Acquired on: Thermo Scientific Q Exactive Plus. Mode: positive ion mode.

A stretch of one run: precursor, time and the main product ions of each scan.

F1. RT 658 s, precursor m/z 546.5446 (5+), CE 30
strong (>30%): 199.125 221.138 243.152
medium (5-30%): 190.120 199.627 207.638 221.640 229.652 239.149 243.653 251.665 256.164 265.165 270.841 273.678 283.175 285.516 291.191 295.691 300.191 306.697 309.191 314.866 317.704 320.542 327.202 329.543 339.718 353.215 371.226 397.245 415.256 591.368 608.383 679.417 696.441

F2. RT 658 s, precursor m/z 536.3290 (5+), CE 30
strong (>30%): 199.125 221.139 243.152 265.165
medium (5-30%): 190.120 199.627 205.107 207.639 212.133 219.123 221.640 222.141 229.652 243.651 251.664 256.164 265.664 270.840 273.678 283.176 285.517 300.191 309.190 327.200 353.217 371.228 385.312 397.244 415.254 531.581 531.830 532.082 591.362 635.392 679.417 723.443

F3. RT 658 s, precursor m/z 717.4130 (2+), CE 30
strong (>30%): 133.086 193.050 237.076
medium (5-30%): 110.036 149.023 177.112 238.079 281.102 369.155 708.901 709.402 717.414 1180.728
weak (<5%): 102.068 117.091 131.070 176.075 194.053 221.139 229.652 251.665 263.091 325.129 699.896 1181.733

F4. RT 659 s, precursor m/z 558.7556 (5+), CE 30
strong (>30%): 199.125 221.139 229.652 243.152 552.146 552.346
medium (5-30%): 199.627 207.639 221.640 251.665 265.164 270.840 273.678 283.175 285.515 295.691 300.191 305.866 314.867 317.703 320.543 327.202 328.712 335.217 339.718 353.217 371.228 397.244 551.946 552.546 555.352 555.552 555.750 555.952 635.394 740.465

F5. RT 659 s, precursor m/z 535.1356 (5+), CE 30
strong (>30%): 199.125 221.138 243.151
medium (5-30%): 190.120 199.627 205.107 207.639 219.123 221.640 229.652 230.153 235.117 243.651 251.665 256.164 258.654 265.164 265.664 273.678 283.175 287.178 295.691 309.193 317.704 327.200 353.218 397.245 531.581 531.831 547.334 591.359 635.392 664.407 679.415 708.440 723.438

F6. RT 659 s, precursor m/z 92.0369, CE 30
strong (>30%): 52.019 89.002
medium (5-30%): 59.931

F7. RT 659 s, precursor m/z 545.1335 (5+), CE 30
strong (>30%): 199.125 221.139 243.151 265.165
medium (5-30%): 190.120 193.049 197.625 199.627 207.639 212.133 219.123 221.641 222.142 229.652 235.814 239.149 243.654 250.824 251.665 256.163 270.840 273.678 283.176 285.516 287.179 309.191 327.201 353.217 371.227 397.244 415.255 459.281 503.309 547.334 591.359
weak (<5%): 230.153

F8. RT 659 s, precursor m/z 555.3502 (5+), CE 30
strong (>30%): 199.125 221.139 229.652 243.152
medium (5-30%): 199.626 207.639 221.641 230.154 239.149 243.654 251.664 256.164 265.164 270.840 273.679 274.179 283.175 285.515 291.190 295.691 300.191 305.867 309.191 314.868 317.704 317.954 327.202 335.218 353.218 371.229 397.244 415.254 547.336 635.392 679.412 916.566

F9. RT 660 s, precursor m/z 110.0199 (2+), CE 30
strong (>30%): 68.613 97.426
medium (5-30%): 53.829 60.142 61.803 66.560 74.612 76.901 93.237 97.836 165.952 176.473 198.994 210.659

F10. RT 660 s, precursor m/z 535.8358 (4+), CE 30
strong (>30%): 177.112 199.125 221.138
medium (5-30%): 155.099 164.104 168.107 175.096 178.116 199.627 205.107 207.638 221.639 229.652 243.151 243.650 251.664 265.164 265.662 273.677 283.175 287.675 309.688 315.199 327.202 329.873 353.216 520.575 531.580 531.831 532.081 591.361 635.393 679.414 708.439 708.774 723.440

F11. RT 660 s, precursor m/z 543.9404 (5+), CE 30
strong (>30%): 199.125 221.139 243.152
medium (5-30%): 190.120 191.091 199.627 207.638 212.133 219.123 221.641 229.652 235.118 236.642 250.489 251.665 256.164 258.655 265.165 270.840 273.678 280.666 283.175 285.850 295.693 300.192 317.704 325.201 327.201 353.217 415.254 537.331 537.533 540.536 540.735 540.937 679.415

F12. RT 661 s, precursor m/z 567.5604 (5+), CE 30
strong (>30%): 199.125 221.139 229.652 243.152 560.951 561.152 564.357
medium (5-30%): 199.628 207.638 221.640 251.665 265.165 270.840 273.677 283.175 285.516 295.691 300.191 309.191 314.866 317.705 320.543 327.202 328.711 335.217 339.718 353.218 560.753 561.350 564.558 591.364 635.391 652.414 679.415 696.439 740.465

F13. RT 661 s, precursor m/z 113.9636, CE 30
strong (>30%): 54.807 68.550 68.554 97.423

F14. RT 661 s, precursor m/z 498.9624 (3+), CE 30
strong (>30%): 133.086 149.023 193.050 237.076
medium (5-30%): 110.036 177.112 194.053 199.125 221.139 238.079 281.103 612.879 634.894 643.409 739.429 739.928
weak (<5%): 103.039 117.091 124.081 131.070 134.089 178.116 207.639 229.652 243.151 251.665 273.678 283.175 325.129 369.153 613.385 621.394 635.388 643.907 730.915 731.413

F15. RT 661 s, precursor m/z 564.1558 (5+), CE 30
strong (>30%): 199.125 221.139 229.652 243.152
medium (5-30%): 199.627 207.639 221.640 230.154 243.653 251.665 256.165 265.165 270.840 271.174 273.678 283.176 285.516 295.691 300.191 305.867 309.192 314.867 317.705 327.202 329.542 339.718 353.217 371.228 397.244 415.256 547.331 561.354 635.392 656.907 679.413 696.439

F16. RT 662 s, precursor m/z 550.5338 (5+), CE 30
strong (>30%): 199.125 207.065 221.139
medium (5-30%): 190.120 199.628 208.069 219.123 221.640 239.149 243.152 243.652 251.665 265.165 283.175 309.191 327.201 371.228 415.254 459.281 503.306 533.259 534.263
weak (<5%): 197.626 212.133 222.141 250.489 270.840 279.840 294.514 300.191 353.216 543.743 547.334 635.384 679.413 767.463

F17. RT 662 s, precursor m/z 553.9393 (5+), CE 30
strong (>30%): 199.125 221.139 243.151
medium (5-30%): 190.120 199.627 207.638 219.123 221.640 222.142 229.652 239.149 243.653 251.665 256.164 265.165 270.840 273.679 283.176 285.515 300.191 309.192 327.202 353.217 371.229 397.243 415.254 459.281 591.361 635.388 679.414 723.445
weak (<5%): 197.626 279.840 547.336 723.115 723.784

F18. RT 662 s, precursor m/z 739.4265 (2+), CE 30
strong (>30%): 133.086 193.050 237.076 739.428
medium (5-30%): 110.036 149.023 177.112 238.079 281.102 325.129 369.155 730.914 731.415 1224.750
weak (<5%): 117.091 194.053 221.139 229.652 251.665 263.091 413.181 721.909 722.411 1225.752

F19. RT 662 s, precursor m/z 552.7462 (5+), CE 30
strong (>30%): 199.125 221.139 243.152
medium (5-30%): 190.120 191.092 199.627 206.115 207.639 219.123 221.640 229.652 235.118 239.150 243.653 251.665 256.164 258.655 265.165 270.840 273.679 283.175 285.518 295.691 300.192 309.192 325.202 327.202 353.218 371.228 397.244 415.255 546.139 546.337 549.340 549.544 549.742

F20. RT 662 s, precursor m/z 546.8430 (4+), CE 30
strong (>30%): 177.112 199.125 221.139
medium (5-30%): 155.099 168.107 175.097 178.116 199.627 205.107 207.639 221.639 229.652 243.152 243.650 251.665 265.165 265.663 270.840 273.678 283.176 287.676 300.192 309.190 309.690 315.200 327.202 329.873 353.217 531.585 542.586 542.838 543.088 635.391 679.420 701.430 723.444

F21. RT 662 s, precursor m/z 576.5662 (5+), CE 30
strong (>30%): 199.125 221.139 243.151 251.664 569.757 569.956 573.162 573.363
medium (5-30%): 199.627 207.638 221.641 229.652 243.653 265.165 270.841 273.678 283.175 285.516 295.692 300.191 309.191 314.867 317.704 327.202 339.717 350.724 353.216 569.556 570.159 570.360 572.962 573.561 656.908 679.419 714.119 740.464

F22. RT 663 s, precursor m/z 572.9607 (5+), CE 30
strong (>30%): 199.125 221.138 229.652 243.152
medium (5-30%): 199.627 207.639 221.641 230.152 243.653 251.664 265.165 270.840 271.173 273.678 274.179 283.175 285.516 295.690 300.190 300.526 309.191 314.866 317.704 327.203 328.711 349.894 353.218 371.227 397.245 570.157 591.363 656.910 679.418 696.438 723.441 753.466

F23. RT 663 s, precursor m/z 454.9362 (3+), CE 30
strong (>30%): 110.036 133.086
medium (5-30%): 110.538 149.023 176.075 177.112 193.049 198.088 221.139 237.076 251.120 273.133 281.102 295.147 317.159 325.128 369.154 413.180
weak (<5%): 97.424 102.067 117.091 154.063 199.125 229.107 243.151 251.621 255.086 282.105 295.649 317.661 326.130 339.172 370.157 443.585 443.921 457.208

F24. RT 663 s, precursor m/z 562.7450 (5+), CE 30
strong (>30%): 199.126 221.139 243.152 265.165
medium (5-30%): 193.050 199.627 207.639 212.134 219.123 221.640 222.142 229.653 237.076 239.149 243.654 251.666 256.165 270.840 271.174 273.677 283.176 285.516 285.849 287.178 300.194 309.191 327.201 353.216 371.228 397.245 415.255 459.282 503.306 547.333 591.362 767.466

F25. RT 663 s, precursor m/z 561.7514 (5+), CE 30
strong (>30%): 199.125 221.139 243.152 265.164 558.348 558.549
medium (5-30%): 199.627 207.639 219.123 221.641 229.652 235.118 236.642 237.076 251.665 270.840 273.678 283.175 285.515 287.179 295.692 300.190 309.192 327.203 339.718 353.217 371.229 554.743 554.944 555.144 558.150 558.749 608.384 649.405 679.415 698.428

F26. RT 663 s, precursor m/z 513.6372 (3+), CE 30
strong (>30%): 133.086 149.023 193.050 237.076
medium (5-30%): 110.036 177.112 194.053 221.139 238.079 281.102 634.892 643.406 665.421 761.440
weak (<5%): 117.091 124.081 131.070 134.089 150.027 155.099 175.097 199.125 229.652 243.151 251.665 265.166 273.678 283.176 325.129 369.154 635.392 643.904 656.908 657.411 665.924 761.940

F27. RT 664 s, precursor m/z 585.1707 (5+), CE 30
strong (>30%): 221.139 243.152 578.562 578.763 581.968 582.168
medium (5-30%): 207.639 221.641 229.652 251.665 265.165 270.840 273.679 283.175 285.516 295.691 300.191 305.867 309.191 314.866 317.705 327.201 339.718 350.723 353.217 371.228 397.242 578.363 578.964 581.771 582.369 667.916 679.418 696.439 714.117 723.441

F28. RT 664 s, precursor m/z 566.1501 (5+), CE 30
strong (>30%): 199.125 221.139 243.152 265.165
medium (5-30%): 197.109 199.628 207.640 219.123 221.641 222.142 229.652 235.118 237.077 239.150 243.654 251.666 256.164 258.656 270.840 271.174 273.678 279.840 283.175 285.517 285.851 295.691 300.191 309.192 327.201 339.718 353.216 371.227 415.255 679.420 723.433 767.470

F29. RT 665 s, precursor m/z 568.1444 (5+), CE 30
strong (>30%): 199.125 221.139 243.152
medium (5-30%): 197.626 199.627 205.107 207.639 219.123 221.640 222.142 229.651 239.149 243.653 251.664 265.165 265.664 270.839 273.678 283.176 309.191 327.202 353.218 371.227 397.244 415.256 459.282 503.308 547.336 564.602 564.852 565.104 635.386 679.417 693.765 723.441 767.466

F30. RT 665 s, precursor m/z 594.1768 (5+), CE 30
strong (>30%): 221.138 229.652 243.152 587.368 587.568 590.773 590.972 591.173
medium (5-30%): 207.065 207.639 221.641 251.665 265.165 273.678 283.175 291.190 295.691 300.191 309.191 317.703 328.710 344.222 345.180 353.217 470.264 587.168 587.768 590.572 591.370 594.178 652.411 679.418 714.113 723.440 740.463 784.494

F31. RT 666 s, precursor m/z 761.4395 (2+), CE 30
strong (>30%): 133.086 193.050 237.076 761.441
medium (5-30%): 110.036 149.023 177.112 221.139 238.079 281.102 325.128 369.154 752.927 753.428 1268.773
weak (<5%): 113.060 117.091 131.070 194.053 207.639 229.652 251.665 255.086 263.090 273.678 282.104 413.181 743.920 744.424 1269.772

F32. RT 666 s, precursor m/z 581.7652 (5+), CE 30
strong (>30%): 221.139 243.152
medium (5-30%): 199.627 207.639 212.133 219.123 221.640 222.142 229.651 239.149 243.653 251.665 252.166 256.164 265.165 270.842 273.678 274.180 283.175 285.517 287.178 295.691 295.941 300.194 309.192 315.202 317.704 320.542 327.202 328.712 335.218 349.894 353.217 371.227 412.284 767.467

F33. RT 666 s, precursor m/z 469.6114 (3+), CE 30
strong (>30%): 110.036 133.086
medium (5-30%): 110.538 149.023 176.076 177.112 193.050 198.088 221.138 237.076 251.120 273.133 281.102 295.146 317.160 325.128 369.155 413.180
weak (<5%): 98.984 102.068 124.081 154.062 155.099 173.021 199.126 220.102 229.107 273.634 282.105 295.649 339.173 347.687 364.204 378.881 458.260 458.596

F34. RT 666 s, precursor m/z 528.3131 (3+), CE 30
strong (>30%): 133.086 149.023 193.050 237.076
medium (5-30%): 110.036 124.081 177.112 194.053 199.125 221.139 238.079 281.102 656.907 657.407 665.420 665.920 687.433 783.957
weak (<5%): 117.091 131.070 134.089 150.027 155.099 175.097 207.639 229.652 243.152 251.665 283.175 325.128 369.156 666.427 678.920 679.421 687.936 783.454

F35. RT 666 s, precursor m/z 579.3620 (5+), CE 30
strong (>30%): 199.125 221.139 243.152 575.858 575.958
medium (5-30%): 199.627 207.639 219.124 221.640 229.652 243.651 251.665 265.165 270.840 273.678 283.175 285.516 295.692 300.191 309.191 315.200 327.201 353.217 397.244 572.555 572.753 572.954 575.609 575.759 576.170 576.356 579.361 635.388 679.419 723.441 767.471

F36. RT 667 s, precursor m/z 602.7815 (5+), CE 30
strong (>30%): 221.139 229.652 243.152 251.665 595.972 596.173 596.374 599.378 599.578 599.779 599.979
medium (5-30%): 207.639 221.641 265.165 273.678 283.175 285.516 295.691 300.191 309.191 317.704 327.203 328.711 335.218 339.717 353.217 397.242 596.572 600.177 602.783 694.191 705.195 713.782 740.464 743.464 758.138

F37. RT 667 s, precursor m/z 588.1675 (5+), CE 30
strong (>30%): 221.139 243.152 584.764
medium (5-30%): 207.639 219.123 221.640 229.652 230.154 235.118 239.149 243.653 251.665 256.164 265.165 265.666 270.840 273.678 283.175 295.692 300.192 309.191 317.705 327.201 353.219 371.227 397.243 459.282 464.220 581.160 581.355 581.557 584.565 584.962 585.163 679.419 828.517

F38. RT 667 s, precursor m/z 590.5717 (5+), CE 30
strong (>30%): 299.139 466.234
medium (5-30%): 221.139 221.640 229.652 243.152 251.664 265.165 273.677 283.175 285.516 723.443
weak (<5%): 207.638 222.141 243.653 252.166 265.664 295.691 300.191 300.523 305.867 309.190 314.866 327.200 329.541 353.216 371.228 397.242 415.255 465.221 586.616 586.866 587.361 679.419 708.431 709.445

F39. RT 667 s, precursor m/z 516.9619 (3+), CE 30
strong (>30%): 133.086 193.050 237.076
medium (5-30%): 110.036 124.081 146.093 149.023 155.099 177.112 194.053 199.126 221.139 238.080 243.152 265.165 281.102
weak (<5%): 110.538 117.091 131.070 134.089 164.104 175.097 176.076 199.627 207.639 221.640 229.652 243.653 251.664 283.175 325.127 353.219 369.155

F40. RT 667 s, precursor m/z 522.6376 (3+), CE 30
strong (>30%): 133.086 193.050 237.076
medium (5-30%): 110.036 131.070 149.023 177.112 194.053 199.125 221.138 238.079 243.152 281.102
weak (<5%): 117.091 124.081 134.089 146.094 150.027 155.099 175.097 176.075 207.639 221.641 229.652 251.665 265.165 273.678 283.175 325.128 369.155 656.904 657.411 665.422 665.920 678.917 687.433
